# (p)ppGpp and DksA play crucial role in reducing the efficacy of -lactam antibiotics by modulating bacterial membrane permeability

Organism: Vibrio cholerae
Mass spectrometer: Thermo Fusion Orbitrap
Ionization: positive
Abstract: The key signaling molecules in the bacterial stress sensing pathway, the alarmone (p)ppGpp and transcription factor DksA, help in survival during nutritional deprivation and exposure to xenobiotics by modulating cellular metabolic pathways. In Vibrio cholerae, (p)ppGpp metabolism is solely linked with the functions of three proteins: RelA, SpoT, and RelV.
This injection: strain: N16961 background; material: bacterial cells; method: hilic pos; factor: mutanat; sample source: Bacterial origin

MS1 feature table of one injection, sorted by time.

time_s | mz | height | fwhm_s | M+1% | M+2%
278 | 553.3691 | 6.6e3 | 53 | - | -
278 | 629.7160 | 5.5e3 | 14 | - | -
280 | 136.1122 | 3.9e4 | 11 | - | -
280 | 277.0619 | 2.6e4 | 12 | - | -
280 | 157.0761 | 1.8e4 | 23 | - | -
280 | 485.3334 | 1.5e4 | 14 | - | -
280 | 192.0397 | 1.3e4 | 21 | - | -
280 | 523.2893 | 8.6e3 | 12 | - | -
280 | 286.1762 | 7.2e3 | 16 | - | -
280 | 210.0118 | 7.2e3 | 14 | - | -
280 | 158.0820 | 6.8e3 | 12 | - | -
280 | 243.0603 | 6.0e3 | 14 | - | -
280 | 523.1731 | 6.0e3 | 18 | - | -
281 | 188.0706 | 7.4e4 | 21 | 13 | -
281 | 239.1061 | 5.1e4 | 12 | 9 | -
281 | 314.0638 | 3.0e4 | 7 | - | -
281 | 285.0832 | 1.6e4 | 9 | - | -
281 | 150.0065 | 1.5e4 | 7 | - | -
281 | 138.0550 | 1.5e4 | 20 | - | -
281 | 617.0778 | 1.2e4 | 7 | - | -
281 | 218.0924 | 1.0e4 | 20 | - | -
281 | 116.0529 | 9.6e3 | 105 | - | -
281 | 347.1926 | 8.7e3 | 18 | - | -
281 | 691.0099 | 8.7e3 | 11 | 64 | -
281 | 711.5016 | 8.4e3 | 11 | - | -
281 | 531.8736 | 6.3e3 | 9 | - | -
281 | 546.3066 | 5.7e3 | 12 | - | -
281 | 124.0870 | 5.3e3 | 35 | - | -
283 | 181.0285 | 5.3e4 | 80 | - | -
283 | 460.9625 | 1.6e4 | 11 | - | -
283 | 674.3720 | 1.2e4 | 12 | - | -
283 | 565.1269 | 8.8e3 | 7 | - | -
283 | 100.0758 | 6.0e3 | 98 | - | -
285 | 159.0917 | 6.7e4 | 23 | 14 | -
285 | 158.0839 | 2.2e4 | 12 | - | -
285 | 144.0656 | 1.9e4 | 12 | - | -
285 | 423.0064 | 1.6e4 | 25 | - | -
285 | 362.0088 | 1.6e4 | 23 | - | -
285 | 338.0499 | 1.4e4 | 19 | - | -
285 | 130.0652 | 1.3e4 | 14 | - | -
285 | 706.0981 | 1.1e4 | 16 | - | -
285 | 810.9702 | 1.0e4 | 19 | - | -
285 | 125.1074 | 7.4e3 | 91 | - | -
285 | 399.9828 | 6.8e3 | 21 | - | -
285 | 145.0761 | 6.0e3 | 16 | - | -
285 | 721.0640 | 5.8e3 | 16 | - | -
287 | 482.3351 | 2.2e4 | 7 | - | -
287 | 361.0140 | 1.3e4 | 21 | - | -
287 | 282.8310 | 1.0e4 | 16 | - | -
287 | 434.3127 | 9.9e3 | 14 | - | -
287 | 965.1714 | 6.7e3 | 12 | - | -
287 | 326.0499 | 6.0e3 | 18 | - | -
289 | 153.0407 | 3.2e4 | 18 | - | -
289 | 737.0377 | 2.6e4 | 19 | 34 | -
289 | 316.0888 | 2.3e4 | 19 | - | -
289 | 284.3793 | 7.9e3 | 12 | - | -
289 | 681.0585 | 7.6e3 | 14 | - | -
289 | 329.0841 | 7.0e3 | 14 | - | -
289 | 245.0881 | 6.1e3 | 14 | - | -
289 | 683.0748 | 5.6e3 | 14 | - | -
289 | 314.1096 | 5.2e3 | 12 | - | -
289 | 740.0379 | 5.2e3 | 16 | - | -
290 | 300.0939 | 6.7e4 | 16 | 12 | -
290 | 282.0834 | 6.7e4 | 18 | 12 | -
290 | 627.1285 | 5.2e4 | 19 | 23 | -
290 | 962.1708 | 2.9e4 | 16 | 44 | -
290 | 298.0782 | 2.6e4 | 18 | - | -
290 | 315.1048 | 2.5e4 | 16 | - | -
290 | 850.2823 | 2.4e4 | 14 | - | -
290 | 663.1052 | 2.4e4 | 19 | 31 | -
290 | 566.1830 | 1.9e4 | 16 | - | -
290 | 314.0733 | 1.3e4 | 16 | - | -
290 | 754.0154 | 1.2e4 | 18 | - | -
290 | 382.0671 | 1.1e4 | 18 | - | -
290 | 304.0889 | 8.9e3 | 16 | - | -
290 | 583.1856 | 8.8e3 | 14 | - | -
290 | 168.0517 | 8.3e3 | 12 | - | -
290 | 332.0837 | 7.7e3 | 16 | - | -
290 | 283.8175 | 7.7e3 | 11 | - | -
290 | 571.1859 | 6.5e3 | 12 | - | -
290 | 621.1417 | 6.5e3 | 12 | - | -
290 | 599.1807 | 5.3e3 | 12 | - | -
292 | 283.0912 | 6.0e4 | 16 | - | -
292 | 323.0521 | 4.9e4 | 19 | - | -
292 | 153.0538 | 4.6e4 | 16 | - | -
292 | 183.0625 | 3.8e4 | 16 | - | -
292 | 320.0393 | 3.7e4 | 19 | - | -
292 | 272.0991 | 3.1e4 | 19 | - | -
292 | 184.0466 | 3.0e4 | 18 | - | -
292 | 288.0938 | 2.7e4 | 19 | - | -
292 | 156.0517 | 2.0e4 | 18 | - | -
292 | 286.0782 | 1.7e4 | 16 | - | -
292 | 135.0302 | 1.4e4 | 16 | - | -
292 | 946.1969 | 1.2e4 | 16 | 42 | 55
292 | 331.0998 | 1.2e4 | 18 | - | -
292 | 598.1968 | 9.7e3 | 14 | - | -
292 | 343.1480 | 9.6e3 | 16 | - | -
292 | 230.2479 | 9.2e3 | 23 | - | -
292 | 270.0832 | 8.2e3 | 18 | - | -
292 | 328.1364 | 8.1e3 | 12 | - | -
292 | 281.0996 | 8.0e3 | 16 | - | -
292 | 741.0327 | 7.5e3 | 14 | - | -
292 | 358.0994 | 7.3e3 | 12 | - | -
292 | 289.1254 | 6.9e3 | 16 | - | -
292 | 302.1499 | 6.3e3 | 11 | - | -
292 | 113.0459 | 6.3e3 | 23 | - | -
292 | 103.0615 | 5.4e3 | 12 | - | -
294 | 360.2130 | 4.1e4 | 14 | 16 | -
294 | 888.2382 | 2.5e4 | 16 | 44 | -
294 | 565.1752 | 2.1e4 | 14 | - | -
294 | 299.1100 | 2.0e4 | 16 | - | -
294 | 284.0403 | 1.7e4 | 14 | - | -
294 | 313.0892 | 1.4e4 | 18 | - | -
294 | 374.2285 | 1.4e4 | 11 | - | -
294 | 284.1559 | 1.2e4 | 16 | - | -
294 | 284.0538 | 1.1e4 | 11 | - | -
294 | 334.0995 | 9.6e3 | 19 | - | -
294 | 151.0489 | 9.4e3 | 14 | - | -
294 | 603.1310 | 8.7e3 | 12 | - | -
294 | 321.0471 | 7.7e3 | 16 | - | -
294 | 321.9842 | 5.9e3 | 16 | - | -
296 | 227.0429 | 7.0e4 | 7 | - | -
296 | 739.0349 | 2.2e4 | 19 | - | -
296 | 189.0870 | 2.2e4 | 7 | - | -
296 | 964.1689 | 1.7e4 | 16 | - | -
296 | 175.0900 | 1.4e4 | 7 | - | -
296 | 851.2853 | 1.1e4 | 11 | - | -
296 | 110.0350 | 9.4e3 | 12 | - | -
296 | 665.1026 | 9.1e3 | 16 | - | -
296 | 337.0657 | 8.7e3 | 16 | - | -
296 | 202.1437 | 8.0e3 | 18 | - | -
296 | 570.1991 | 6.7e3 | 11 | - | -
296 | 102.0663 | 6.2e3 | 14 | - | -
297 | 184.1332 | 6.9e4 | 7 | - | -
297 | 753.0117 | 4.8e4 | 19 | - | -
297 | 755.0087 | 4.4e4 | 19 | 23 | 25
297 | 344.0369 | 3.5e4 | 23 | - | -
297 | 828.9413 | 2.0e4 | 19 | 20 | 42
297 | 826.9443 | 1.5e4 | 21 | - | -
297 | 182.1176 | 1.2e4 | 30 | - | -
297 | 282.0672 | 1.1e4 | 16 | - | -
297 | 812.9671 | 1.1e4 | 18 | - | -
297 | 567.2772 | 8.1e3 | 7 | - | -
297 | 814.9649 | 7.1e3 | 18 | - | -
297 | 888.8977 | 6.0e3 | 16 | - | -
297 | 330.1044 | 5.9e3 | 14 | - | -
299 | 433.9434 | 6.2e4 | 25 | - | -
299 | 380.0135 | 4.8e4 | 25 | 13 | 34
299 | 203.1390 | 2.9e4 | 9 | - | -
299 | 435.9409 | 2.7e4 | 25 | - | -
299 | 243.1829 | 2.7e4 | 9 | - | -
299 | 543.8526 | 2.3e4 | 12 | - | -
299 | 453.9461 | 1.5e4 | 16 | - | -
299 | 417.9694 | 1.5e4 | 32 | - | -
299 | 547.8471 | 1.4e4 | 12 | - | -
299 | 471.9173 | 1.4e4 | 20 | - | -
299 | 581.1008 | 1.3e4 | 11 | - | -
299 | 146.1176 | 1.2e4 | 14 | - | -
299 | 886.9004 | 8.9e3 | 18 | - | -
299 | 455.9433 | 8.9e3 | 21 | - | -
299 | 575.9779 | 7.0e3 | 7 | - | -
301 | 198.0873 | 5.0e4 | 11 | - | -
301 | 274.2740 | 3.7e4 | 18 | - | -
301 | 545.8499 | 3.2e4 | 11 | - | -
301 | 529.8759 | 2.1e4 | 16 | - | -
301 | 527.8787 | 1.7e4 | 14 | - | -
301 | 302.3054 | 1.4e4 | 14 | - | -
301 | 603.8087 | 1.4e4 | 14 | - | -
301 | 189.1234 | 1.3e4 | 23 | - | -
301 | 480.3085 | 1.2e4 | 20 | - | -
301 | 531.8732 | 1.1e4 | 9 | - | -
301 | 688.4912 | 1.0e4 | 18 | - | -
301 | 621.7801 | 1.0e4 | 14 | - | -
301 | 677.7409 | 9.9e3 | 14 | - | -
301 | 507.8761 | 9.2e3 | 32 | - | -
301 | 184.0717 | 9.1e3 | 11 | - | -
301 | 693.7153 | 8.2e3 | 11 | - | -
301 | 617.7855 | 8.0e3 | 14 | - | -
301 | 419.9668 | 7.9e3 | 27 | - | -
301 | 452.2773 | 7.5e3 | 12 | - | -
301 | 192.1747 | 7.4e3 | 99 | - | -
301 | 764.5435 | 7.4e3 | 29 | - | -
301 | 601.8116 | 7.2e3 | 14 | - | -
301 | 695.7124 | 6.7e3 | 11 | - | -
303 | 479.1873 | 5.4e4 | 9 | - | -
303 | 340.7459 | 5.1e4 | 7 | - | -
303 | 314.2075 | 2.4e4 | 7 | - | -
303 | 333.9857 | 2.3e4 | 12 | - | -
303 | 517.1432 | 2.1e4 | 9 | - | -
303 | 407.9183 | 1.6e4 | 9 | - | -
303 | 619.7826 | 1.4e4 | 13 | - | -
303 | 318.0118 | 1.3e4 | 11 | - | -
303 | 391.9444 | 1.1e4 | 7 | - | -
303 | 254.9304 | 1.0e4 | 13 | - | -
303 | 481.8508 | 7.6e3 | 7 | - | -
303 | 334.1610 | 6.5e3 | 16 | - | -
303 | 86.0602 | 6.0e3 | 14 | - | -
303 | 376.6781 | 5.7e3 | 11 | - | -
303 | 330.2025 | 5.7e3 | 9 | - | -
305 | 167.0815 | 2.0e4 | 9 | - | -
